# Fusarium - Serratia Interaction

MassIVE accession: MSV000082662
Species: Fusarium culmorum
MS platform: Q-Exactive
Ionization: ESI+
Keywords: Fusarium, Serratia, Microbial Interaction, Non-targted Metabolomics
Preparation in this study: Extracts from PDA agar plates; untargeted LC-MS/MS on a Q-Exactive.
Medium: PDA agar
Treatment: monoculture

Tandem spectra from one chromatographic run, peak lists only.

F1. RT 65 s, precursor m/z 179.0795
179.079 / 100%; 151.051 / 2%; 133.076 / 2%; 102.948 / 2%; 80.931 / 1%

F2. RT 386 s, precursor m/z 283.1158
283.114 / 81%; 209.078 / 100%; 198.055 / 5%; 123.081 / 8%

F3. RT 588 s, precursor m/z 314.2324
314.232 / 19%; 273.146 / 100%; 205.159 / 12%; 77.924 / 10%

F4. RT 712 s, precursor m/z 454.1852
454.183 / 100%; 436.175 / 5%; 406.162 / 14%; 335.126 / 24%; 290.098 / 3%
